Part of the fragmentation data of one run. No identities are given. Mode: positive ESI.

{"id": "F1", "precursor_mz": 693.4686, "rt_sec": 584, "peak_mz": [693.4661,679.4590,639.3949,621.4189,581.3508,564.3760,563.3743,534.8444,534.3417,506.3401,505.3318,476.7994,476.2985,447.2911,418.2589,407.2283,389.2489,380.2473,349.1870,331.2076,313.2018,233.1805,175.1376,157.1266,133.0906,117.0961,115.0806,99.0862], "y": [100,10,6,11,4,5,11,4,5,4,12,4,5,14,5,4,10,5,6,4,5,5,8,4,6,12,4,4]}

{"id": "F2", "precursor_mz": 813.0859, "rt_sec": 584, "peak_mz": [810.1989,809.8649,795.5452,756.5063,738.5070,737.5046,680.4656,679.4620,622.4230,621.4207,564.3800,563.3772,506.3398,505.3368,447.2946,389.2536,331.2133,313.2017,291.2194,233.1785,215.1503,186.1291,175.1370,157.1269,157.1087,117.0961,115.0802,99.0856], "y": [29,39,50,29,26,61,33,76,30,82,29,86,27,94,95,79,30,23,25,64,33,51,100,55,36,99,31,33]}

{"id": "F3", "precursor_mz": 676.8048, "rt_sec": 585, "peak_mz": [674.7120,674.4556,674.2103,674.1201,673.9588,673.7854,673.4496,653.4130,621.4199,595.3672,563.3795,505.3372,483.3088,479.2876,454.2887,447.2940,425.2653,389.2528,363.2016,313.2023,233.1789,177.1171,175.1376,157.1270,133.0914,117.0961,115.0809,99.0860], "y": [27,69,47,26,38,41,51,38,49,35,50,65,28,26,29,54,27,56,26,29,29,26,65,33,47,100,36,42]}

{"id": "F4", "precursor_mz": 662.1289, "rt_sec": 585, "peak_mz": [659.4457,659.1083,658.7717,651.4276,637.4163,621.4178,593.3895,563.3793,549.3612,521.3312,519.3403,505.3332,491.3194,477.3038,475.3091,463.2923,447.2950,419.2672,417.2699,389.2538,233.1790,175.1371,157.1282,133.0912,117.0963,115.0810,99.0854,89.0651], "y": [72,100,74,36,34,42,33,40,30,33,28,51,32,30,31,35,66,29,30,63,48,80,54,51,89,43,44,42]}

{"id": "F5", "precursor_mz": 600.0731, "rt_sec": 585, "peak_mz": [600.0730,593.3910,563.3794,540.3611,535.3502,511.3354,505.3373,482.8162,482.3210,477.3083,453.2981,448.2999,447.2960,424.2775,419.2643,409.2703,395.2554,389.2535,380.2515,371.2430,366.2326,361.2223,331.2131,313.2018,233.1791,175.1383,157.1272,117.0960], "y": [100,5,4,2,4,2,6,2,3,3,3,2,8,3,4,2,3,7,3,2,2,3,2,3,2,4,2,5]}

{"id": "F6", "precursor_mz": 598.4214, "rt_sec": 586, "peak_mz": [595.3957,595.1443,593.3900,564.3856,563.3799,535.3508,511.3402,505.3372,503.3208,482.3207,477.3068,453.2959,448.2988,447.2958,424.7784,424.2754,419.2692,395.2546,389.2545,380.2495,371.2434,366.2338,361.2236,331.2104,313.2040,233.1796,175.1376,117.0966], "y": [45,23,48,21,67,30,24,65,21,26,49,23,31,100,22,25,46,30,76,21,29,21,38,25,31,26,39,43]}

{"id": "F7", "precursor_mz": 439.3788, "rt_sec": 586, "peak_mz": [439.3790,437.3636,437.2349,184.8953], "y": [100,21,1,2]}

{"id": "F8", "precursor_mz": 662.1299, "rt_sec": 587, "peak_mz": [659.1059,658.7711,621.4191,609.3857,607.4022,563.3789,549.3607,505.3360,493.3000,490.3128,461.2939,447.2947,435.2598,433.2790,432.2749,409.2720,403.2526,389.2542,377.2179,313.2014,233.1782,175.1370,157.1269,133.0909,117.0965,115.0804,99.0864,87.0501], "y": [51,43,57,32,34,55,31,75,30,34,38,81,33,39,30,28,30,70,39,31,45,66,41,48,100,45,47,34]}

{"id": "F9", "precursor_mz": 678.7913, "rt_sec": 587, "peak_mz": [678.7909,675.9517,675.4458,653.4086,621.4204,595.3691,563.3768,541.3499,512.3303,505.3354,483.3083,454.2878,447.2961,425.2658,421.2440,409.2697,396.2429,389.2542,380.2490,371.2437,367.2234,363.2033,313.2008,233.1789,175.1372,133.0902,117.0960,99.0857], "y": [100,6,6,6,10,5,10,5,5,10,5,9,14,8,5,5,5,12,5,5,5,6,6,5,9,6,10,5]}

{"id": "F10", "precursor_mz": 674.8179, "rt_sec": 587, "peak_mz": [673.1121,672.7791,653.4091,649.1068,621.4194,595.3693,563.3779,512.3302,505.3358,483.3038,454.2859,447.2948,438.2893,425.2642,421.2435,409.2689,396.2446,389.2544,380.2492,363.2039,331.2109,233.1787,175.1377,157.1264,133.0909,117.0962,115.0807,99.0862], "y": [100,84,17,12,27,20,29,12,32,15,11,37,13,16,12,15,12,36,11,13,11,15,30,16,16,37,12,16]}

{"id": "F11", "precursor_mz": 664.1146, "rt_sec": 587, "peak_mz": [664.1155,621.4193,609.3849,563.3788,548.3555,519.3346,506.3398,505.3383,491.3208,490.3158,461.2933,448.2983,447.2953,433.2783,432.2755,409.2696,403.2513,389.2544,377.2173,331.2119,233.1794,177.1167,175.1375,157.1265,151.0903,133.0909,117.0962,115.0800], "y": [100,8,5,10,4,5,4,9,4,5,7,4,12,4,6,5,7,11,5,4,5,4,8,4,4,6,11,4]}

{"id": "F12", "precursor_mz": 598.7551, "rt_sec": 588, "peak_mz": [595.3950,593.3854,563.3773,535.3480,506.3394,505.3390,482.8203,482.3178,477.3042,448.3010,447.2979,424.7729,424.2776,419.2619,395.2542,389.2559,380.2498,375.2404,371.2437,361.2245,351.2278,331.2105,313.2038,175.1378,157.1272,117.0966,115.0802,99.0854], "y": [45,45,74,47,30,83,36,34,37,32,100,34,30,56,34,96,28,26,38,47,33,50,34,43,28,45,26,26]}

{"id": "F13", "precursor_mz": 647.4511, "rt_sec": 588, "peak_mz": [644.7678,644.4320,644.0972,637.4132,623.4014,621.4210,565.3575,563.3763,507.3167,505.3349,468.3025,449.2762,447.2950,439.2798,438.2908,433.2801,410.2609,391.2326,389.2515,371.2440,233.1781,175.1373,157.1279,133.0910,117.0963,115.0805,99.0855,87.0500], "y": [32,54,47,31,40,59,30,52,29,64,33,34,78,37,30,30,29,38,57,29,44,56,42,40,100,47,46,30]}

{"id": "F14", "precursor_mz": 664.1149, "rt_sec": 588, "peak_mz": [664.1133,621.4195,609.3832,563.3774,551.3423,519.3372,506.3400,505.3363,490.8160,490.3145,461.2972,447.2947,438.2905,435.2582,432.2706,409.2693,403.2515,389.2536,380.2495,377.2184,374.2293,331.2114,313.2020,175.1372,157.1259,133.0912,117.0957,99.0859], "y": [100,7,6,9,4,5,4,11,4,5,7,13,4,5,6,5,6,11,5,6,5,5,4,7,4,5,11,4]}

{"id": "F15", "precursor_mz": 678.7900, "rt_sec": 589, "peak_mz": [678.7905,675.9504,675.4521,653.4124,622.4219,621.4197,595.3672,563.3785,512.3298,505.3340,483.3090,467.3141,454.2876,448.2995,447.2949,425.2675,409.2696,396.2427,389.2536,380.2493,363.2023,313.2009,305.1599,186.1287,175.1373,157.1265,133.0904,117.0962], "y": [100,5,6,6,5,10,5,13,7,13,7,5,9,5,18,5,5,6,13,6,5,6,5,5,10,5,5,11]}

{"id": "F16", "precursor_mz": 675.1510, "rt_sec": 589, "peak_mz": [673.4454,673.1106,672.7766,653.4102,649.4429,649.1033,621.4167,595.3674,563.3774,512.3292,505.3367,479.2847,454.2845,447.2960,438.2894,425.2627,421.2415,409.2685,396.2455,389.2526,363.2020,313.2012,233.1784,175.1374,157.1262,133.0907,117.0962,115.0798], "y": [69,100,85,11,16,16,15,7,15,8,15,7,8,21,7,7,7,8,8,17,7,7,9,12,9,7,20,8]}

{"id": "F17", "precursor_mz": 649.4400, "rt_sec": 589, "peak_mz": [649.4385,623.4000,621.4204,565.3579,563.3779,526.3425,505.3358,497.3234,491.3190,468.3006,449.2744,447.2960,439.2827,438.2860,410.2591,409.2697,391.2312,389.2545,380.2453,371.2432,333.1912,331.2134,313.2020,233.1779,175.1371,133.0911,117.0963,99.0856], "y": [100,5,7,4,8,4,11,5,4,7,4,12,6,4,5,5,6,10,4,3,3,4,4,4,5,4,10,4]}

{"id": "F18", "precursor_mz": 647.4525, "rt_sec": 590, "peak_mz": [644.4302,644.0941,623.3991,621.4181,565.3580,563.3772,507.3162,505.3360,497.3224,468.3021,449.2729,448.2986,447.2943,439.2794,438.2879,433.2789,410.2596,391.2333,389.2534,381.2402,380.2488,313.2008,233.1778,175.1372,157.1271,117.0959,115.0803,99.0864], "y": [39,36,42,68,47,83,39,100,34,37,46,34,100,45,32,33,40,47,87,28,32,32,36,73,38,92,40,36]}

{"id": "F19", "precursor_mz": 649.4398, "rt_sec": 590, "peak_mz": [649.4384,623.3984,621.4189,565.3594,563.3778,526.3398,507.3148,505.3354,497.3231,468.3020,449.2726,448.2983,447.2942,439.2794,438.2879,410.2605,409.2702,391.2330,389.2524,381.2399,371.2447,333.1900,331.2138,313.2019,233.1781,175.1372,117.0961,99.0868], "y": [100,6,8,4,8,4,5,11,7,7,4,4,11,6,4,6,5,5,11,5,4,4,4,4,4,5,9,4]}

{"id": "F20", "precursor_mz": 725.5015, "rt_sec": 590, "peak_mz": [723.4801,723.1511,722.8177,722.4813,722.1495,721.9937,721.8109,709.4692,695.4566,679.4627,651.4304,579.3752,563.3739,505.3322,483.3082,447.2915,419.2639,405.2485,389.2529,233.1789,177.1171,175.1368,157.1270,133.0907,117.0959,115.0805,99.0859,87.0493], "y": [30,30,51,98,81,30,64,31,24,30,27,23,30,37,22,39,26,25,30,39,35,77,52,58,100,36,41,37]}

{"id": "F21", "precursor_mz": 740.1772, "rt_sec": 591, "peak_mz": [738.5062,737.4935,737.1544,736.8185,736.4857,727.4450,679.4598,669.4039,621.4157,607.3959,563.3773,549.3533,505.3338,491.3075,447.2930,437.2381,433.2716,389.2517,291.2202,233.1787,175.1373,157.1270,133.0909,117.0960,115.0808,99.0857,89.0664,87.0501], "y": [19,54,57,100,84,24,33,20,37,22,37,24,41,19,40,26,33,29,18,33,60,39,34,71,34,27,18,20]}

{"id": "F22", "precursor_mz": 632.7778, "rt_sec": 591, "peak_mz": [629.7601,621.4209,579.3752,563.3782,521.3320,505.3358,504.3292,475.3086,463.2880,448.2992,447.2948,446.2860,433.2808,419.2643,417.2698,409.2692,405.2498,389.2539,388.2458,347.2078,233.1776,186.1283,175.1379,157.1277,133.0905,117.0959,115.0805,99.0853], "y": [35,71,46,73,38,93,28,36,45,27,100,34,29,26,37,32,58,88,33,29,34,27,63,34,36,77,31,38]}

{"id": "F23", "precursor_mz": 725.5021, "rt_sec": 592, "peak_mz": [723.4836,722.8162,722.4788,722.1454,721.9931,721.8104,683.4223,679.4634,625.3757,621.4167,563.3778,527.3358,505.3334,469.2919,447.2929,433.2777,393.2133,389.2499,233.1792,177.1172,175.1372,157.1276,133.0910,117.0960,115.0806,99.0860,89.0656,87.0499], "y": [27,34,79,91,21,82,25,39,20,35,33,20,42,20,48,23,27,33,37,31,69,38,40,100,31,34,20,29]}

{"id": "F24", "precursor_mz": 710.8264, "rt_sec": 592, "peak_mz": [708.4709,708.1412,707.8036,707.4711,707.1326,695.4551,681.4471,667.4246,651.4286,637.4160,621.4169,579.3715,563.3738,505.3285,477.3039,447.2903,419.2631,389.2486,233.1792,177.1166,175.1382,157.1281,133.0911,117.0961,115.0796,99.0854,89.0653,87.0494], "y": [34,42,87,84,25,28,28,24,27,24,32,25,32,34,28,30,26,30,37,35,72,33,50,100,34,51,25,31]}

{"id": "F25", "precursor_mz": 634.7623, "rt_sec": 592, "peak_mz": [634.7637,631.9160,631.6644,631.4124,621.4195,579.3732,563.3788,521.3312,505.3369,504.3281,475.3099,463.2903,448.2987,447.2950,446.2888,438.2921,417.2662,409.2699,405.2487,389.2537,388.2469,380.2507,359.2245,347.2090,331.2124,313.2011,175.1376,117.0967], "y": [100,5,6,4,8,5,10,5,11,5,5,6,4,13,6,4,6,4,6,11,4,6,4,4,4,4,7,9]}

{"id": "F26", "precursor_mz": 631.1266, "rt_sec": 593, "peak_mz": [629.4230,621.4199,579.3709,563.3782,521.3331,505.3340,504.3286,475.3088,463.2896,448.3003,447.2947,446.2877,433.2766,417.2671,405.2487,389.2536,388.2471,380.2495,371.2451,359.2259,347.2057,331.2126,313.2013,233.1788,175.1377,157.1269,133.0909,117.0965], "y": [33,75,33,70,41,82,35,32,52,24,100,39,28,26,46,75,41,30,25,24,27,26,28,32,50,38,25,69]}

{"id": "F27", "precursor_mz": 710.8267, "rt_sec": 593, "peak_mz": [708.1431,707.8052,707.4698,707.1349,697.4395,679.4587,651.4319,621.4198,593.3881,563.3719,549.3593,505.3331,491.3234,463.2907,447.2927,433.2787,389.2520,349.1845,233.1791,177.1178,175.1373,157.1260,133.0912,117.0962,115.0805,99.0862,89.0657,87.0499], "y": [36,67,75,43,28,39,25,44,22,41,23,54,26,23,52,22,43,24,45,28,66,41,49,100,33,46,23,36]}

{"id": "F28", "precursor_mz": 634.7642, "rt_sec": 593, "peak_mz": [634.7639,631.9196,631.6654,621.4208,579.3706,563.3781,505.3374,504.3303,475.3089,463.2894,447.2944,446.2890,438.2901,417.7712,417.2678,409.2697,405.2475,389.2546,388.2480,380.2500,371.2440,359.2261,347.2067,331.2118,313.2024,186.1297,175.1376,117.0964], "y": [100,4,5,8,6,9,11,5,5,5,13,7,5,4,6,5,5,10,6,5,4,4,5,4,4,4,5,8]}

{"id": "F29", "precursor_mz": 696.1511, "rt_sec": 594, "peak_mz": [693.4666,693.1317,692.7943,681.4380,679.4578,651.4302,623.4001,621.4221,563.3768,535.3497,505.3407,463.2900,447.2934,433.2785,419.2677,417.2684,410.2581,391.2328,389.2556,233.1785,177.1171,175.1365,157.1274,133.0909,117.0957,99.0864,89.0660,87.0504], "y": [54,100,77,30,27,35,25,27,32,25,25,30,35,28,32,27,26,31,25,37,29,71,51,50,83,39,27,25]}

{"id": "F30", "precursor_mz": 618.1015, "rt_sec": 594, "peak_mz": [615.4195,615.0829,614.7487,593.3889,563.3812,535.3500,505.3369,482.8192,482.3170,477.3047,453.2967,448.2994,447.2968,424.7779,424.2765,419.2658,395.2541,389.2537,371.2429,361.2233,331.2118,313.2041,233.1801,175.1387,157.1266,117.0966,115.0810], "y": [24,41,34,50,62,34,69,22,34,40,35,23,100,26,27,40,27,68,21,33,27,27,31,44,32,70,26]}

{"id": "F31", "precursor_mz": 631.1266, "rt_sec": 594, "peak_mz": [629.4221,629.0885,628.7512,622.4236,621.4214,579.3723,563.3785,533.3514,521.3293,505.3370,504.3291,475.3096,463.2897,448.2987,447.2959,446.2867,417.2673,405.2487,389.2536,388.2469,347.2054,331.2122,313.2030,233.1782,175.1384,157.1269,133.0913,117.0962], "y": [35,36,30,26,71,43,69,24,47,90,31,30,51,27,100,46,39,50,75,32,31,32,33,31,53,26,35,72]}

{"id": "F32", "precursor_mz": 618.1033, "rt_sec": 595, "peak_mz": [615.4173,594.3961,593.3908,564.3807,563.3795,535.3487,511.3400,505.3379,482.3178,477.3070,453.2959,447.2958,438.2920,424.2779,419.2644,409.2688,395.2538,389.2542,371.2442,366.2344,361.2240,331.2143,313.2008,233.1788,175.1380,117.0958,99.0857], "y": [24,22,44,22,58,42,25,88,24,46,34,100,27,27,64,21,31,76,25,22,41,33,28,29,38,68,27]}

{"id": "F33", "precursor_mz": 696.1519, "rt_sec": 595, "peak_mz": [693.4692,693.1310,692.7969,692.4622,679.4630,653.4126,651.4329,621.4205,595.3674,563.3798,512.3324,505.3371,483.3049,463.2915,447.2957,433.2795,389.2536,313.2029,233.1793,177.1177,175.1376,173.1035,157.1271,133.0917,117.0966,115.0806,99.0861,87.0501], "y": [36,64,61,36,40,32,24,41,22,44,21,41,23,22,44,25,41,22,45,31,77,22,47,41,100,28,43,27]}

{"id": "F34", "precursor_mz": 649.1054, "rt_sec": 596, "peak_mz": [649.1060,647.4345,646.6774,646.4281,646.1741,645.9215,623.3970,621.4238,565.3627,563.3802,507.3167,505.3367,497.3268,468.3022,467.3114,447.2948,439.2808,410.2585,391.2324,389.2556,381.2377,313.2012,233.1781,186.1285,177.1178,175.1371,117.0969,115.0812], "y": [100,4,4,8,7,4,5,7,4,8,4,10,5,4,4,11,4,4,4,9,4,5,4,4,4,6,7,4]}

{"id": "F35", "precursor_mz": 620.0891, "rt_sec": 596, "peak_mz": [620.0893,593.3901,563.3796,535.3482,511.3369,506.3415,505.3376,482.3191,477.3065,453.7983,453.2982,448.3001,447.2963,438.2910,424.7771,424.2780,419.2653,409.2728,395.2556,389.2542,380.2513,371.2471,361.2250,331.2125,313.2017,186.1293,175.1374,117.0968], "y": [100,6,10,5,5,3,11,7,6,3,6,4,14,3,3,6,7,3,6,12,4,3,5,4,5,4,5,9]}

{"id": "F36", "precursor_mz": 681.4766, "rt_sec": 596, "peak_mz": [679.4548,679.1956,678.7893,678.4544,678.1194,667.4274,651.4287,637.4178,621.4203,593.3868,563.3771,505.3396,491.3199,477.3055,447.2962,433.2774,419.2636,405.2493,389.2543,233.1784,175.1370,157.1268,133.0907,117.0959,115.0807,99.0862,89.0654,87.0501], "y": [100,55,57,94,70,33,36,29,45,30,51,58,33,30,60,32,32,29,41,41,85,42,31,97,36,43,29,30]}

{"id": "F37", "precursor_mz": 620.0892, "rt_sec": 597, "peak_mz": [620.0893,593.3882,563.3788,535.3484,511.3399,506.3406,505.3385,482.3161,477.3040,453.7992,453.2981,448.3008,447.2959,433.2830,424.2760,419.2637,409.2687,395.2540,389.2552,380.2513,366.2351,361.2224,331.2139,313.2016,186.1296,175.1376,157.1082,117.0962], "y": [100,6,7,5,3,4,8,5,5,3,6,3,11,3,7,5,4,4,11,4,3,4,4,3,3,6,4,7]}

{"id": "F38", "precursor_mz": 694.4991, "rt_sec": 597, "peak_mz": [692.7940,692.4587,692.1270,679.4639,653.4119,621.4177,563.3791,541.3470,512.3277,505.3360,483.3069,454.2875,447.2964,438.2935,425.2643,421.2469,409.2713,389.2554,371.2459,363.2025,313.2035,233.1785,175.1382,157.1274,133.0908,117.0965,115.0804,99.0861], "y": [82,100,73,32,21,32,36,15,17,38,23,21,42,15,18,16,20,37,16,18,15,21,39,21,21,41,15,21]}

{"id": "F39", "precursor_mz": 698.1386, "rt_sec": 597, "peak_mz": [698.1387,679.4607,653.4109,621.4200,595.3706,563.3801,541.3503,512.3300,505.3374,483.8093,483.3080,467.3121,454.7892,454.2865,447.2958,425.2657,409.2710,389.2542,380.2488,363.2020,313.2019,186.1296,175.1375,157.1268,133.0915,117.0960,99.0858,87.0498], "y": [100,8,4,9,4,9,4,5,11,4,6,4,4,6,11,5,6,9,4,5,4,4,5,5,5,11,5,4]}

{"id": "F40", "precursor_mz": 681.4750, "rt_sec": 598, "peak_mz": [679.4538,678.7886,678.4517,678.1202,677.7849,667.4232,621.4207,609.3852,563.3777,551.3401,505.3349,490.3158,461.2952,447.2952,435.2595,432.2758,403.2521,389.2524,377.2167,233.1773,175.1375,157.1279,151.0904,133.0911,117.0963,115.0806,99.0861,89.0656], "y": [79,33,63,54,43,50,66,45,75,35,71,39,38,85,34,34,34,69,35,34,78,53,34,54,100,44,46,36]}

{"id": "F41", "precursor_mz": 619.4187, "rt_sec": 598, "peak_mz": [619.4194,593.3899,563.3795,549.3595,535.3444,511.3349,505.3360,482.3192,477.3055,453.2967,447.2945,438.2907,433.2790,424.7771,424.2759,419.2624,409.2697,395.2550,389.2530,380.2488,371.2431,366.2336,361.2250,331.2147,313.2019,233.1786,175.1367,117.0958], "y": [100,4,5,2,3,2,6,4,4,3,8,2,2,2,4,5,2,3,7,2,2,2,3,2,3,2,3,5]}

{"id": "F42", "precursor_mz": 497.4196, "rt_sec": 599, "peak_mz": [497.4201,495.4041], "y": [100,11]}

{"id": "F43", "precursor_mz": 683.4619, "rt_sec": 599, "peak_mz": [683.4623,680.4671,679.4616,667.4266,621.4192,609.3849,563.3776,548.3561,519.3359,505.3362,490.3147,461.2932,447.2945,438.2896,435.2596,433.2778,432.2737,409.2694,403.2515,389.2535,380.2506,377.2167,374.2307,233.1785,175.1370,133.0906,117.0958,99.0853], "y": [100,4,8,4,8,4,8,4,5,10,5,7,11,4,4,4,6,4,5,9,5,5,4,4,7,4,9,4]}

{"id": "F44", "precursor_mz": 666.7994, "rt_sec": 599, "peak_mz": [664.1163,663.7789,663.4468,663.1999,651.4296,637.4109,623.4008,621.4196,593.3895,563.3785,507.3156,505.3363,491.3195,449.2760,447.2964,433.2804,419.2628,410.2628,391.2330,389.2542,233.1783,175.1375,157.1273,133.0901,117.0966,115.0809,99.0861,87.0500], "y": [40,73,100,33,29,29,34,52,29,59,27,67,30,33,78,30,28,27,29,49,36,73,36,35,91,38,32,32]}

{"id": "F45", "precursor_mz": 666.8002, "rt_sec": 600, "peak_mz": [664.1166,663.7806,663.4471,663.2006,651.4319,623.4007,621.4207,565.3560,563.3768,507.3180,505.3363,497.3228,468.3031,449.2743,447.2960,439.2817,433.2795,410.2595,391.2344,389.2530,381.2373,313.2022,233.1783,175.1377,157.1271,117.0961,115.0809,99.0862], "y": [31,66,78,31,31,38,75,35,68,40,80,34,36,35,98,35,31,42,37,71,33,32,38,77,34,100,44,46]}

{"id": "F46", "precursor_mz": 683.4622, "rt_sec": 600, "peak_mz": [683.4630,680.4677,679.4619,667.4272,621.4218,609.3840,563.3807,548.3584,519.3361,505.3382,490.3164,461.2931,447.2949,438.2923,435.2579,432.2742,409.2703,403.2524,389.2546,380.2487,377.2166,374.2318,313.2014,233.1794,175.1379,151.0901,133.0914,117.0963], "y": [100,4,8,5,9,5,9,4,5,10,6,7,11,4,5,5,5,6,10,4,6,4,4,5,5,5,5,8]}

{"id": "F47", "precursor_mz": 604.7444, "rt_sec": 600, "peak_mz": [604.7436,563.3788,549.3601,547.3643,518.3428,505.3374,491.3221,489.3213,467.3163,460.3010,448.2990,447.2934,438.2918,433.2805,431.7872,431.2839,409.2737,402.2646,389.2546,380.2494,375.2372,373.2425,371.2435,331.2115,313.2021,175.1367,157.1278,117.0963], "y": [100,5,3,2,1,5,3,3,2,3,1,6,1,5,2,3,2,3,5,2,4,1,2,2,3,2,1,3]}

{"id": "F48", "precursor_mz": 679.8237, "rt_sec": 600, "peak_mz": [678.1188,677.7838,677.4487,667.4291,621.4193,609.3845,563.3784,519.3339,505.3375,490.3152,461.2934,447.2954,438.2891,435.2575,432.2742,409.2717,403.2532,389.2529,380.2504,377.2157,319.1771,313.2002,233.1789,175.1374,157.1266,151.0906,133.0908,117.0965], "y": [77,100,97,19,28,15,25,14,30,19,17,36,18,14,20,18,15,29,13,15,13,14,13,25,13,13,15,33]}

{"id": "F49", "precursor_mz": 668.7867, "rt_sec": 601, "peak_mz": [668.7867,623.3994,621.4205,565.3578,563.3784,555.3620,526.3423,507.3163,505.3366,497.3214,468.3019,467.3120,449.2763,447.2964,439.2818,438.2908,410.2611,409.2706,391.2331,389.2542,381.2389,331.2142,313.2024,233.1791,186.1288,175.1377,157.1266,117.0964], "y": [100,4,8,4,8,4,4,4,8,6,6,4,4,11,7,4,5,5,5,9,4,3,4,4,4,6,4,10]}

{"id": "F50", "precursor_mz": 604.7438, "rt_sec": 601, "peak_mz": [604.7446,564.3810,563.3777,549.3636,547.3664,506.3391,505.3365,491.3239,489.8258,489.3236,460.8049,460.3079,447.2954,438.2900,433.2807,431.2820,409.2707,402.2649,390.2588,389.2538,380.2508,375.2379,373.2422,371.2428,331.2115,313.2036,175.1370,117.0962], "y": [100,1,4,3,2,2,5,4,2,2,1,3,7,3,4,4,2,2,1,5,2,3,2,2,2,2,2,4]}

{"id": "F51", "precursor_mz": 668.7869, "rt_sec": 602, "peak_mz": [668.7878,623.4022,622.4216,621.4220,565.3587,563.3784,555.3652,526.3427,507.3185,505.3361,497.3239,468.3032,449.2756,447.2954,439.2814,438.2906,410.2602,409.2708,391.2339,389.2531,381.2396,380.2495,313.2015,233.1799,186.1281,175.1373,133.0914,117.0962], "y": [100,5,4,9,5,9,4,5,4,11,7,7,4,13,8,5,6,5,6,10,6,5,4,4,4,7,4,10]}

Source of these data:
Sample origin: Mus musculus
Acquired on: impact
Study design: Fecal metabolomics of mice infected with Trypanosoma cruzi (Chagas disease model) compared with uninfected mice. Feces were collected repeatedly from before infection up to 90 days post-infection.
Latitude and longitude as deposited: 32.84 N, 117.26 W
Health: healthy
Time: day 7 post-infection
Method: LC-MS C18 positive ESI, maXis Impact
Treatment: uninfected control
Extract: 50% methanol
Infection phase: post
Material: feces
Tags: Chagas, fecal, Trypanosoma cruzi
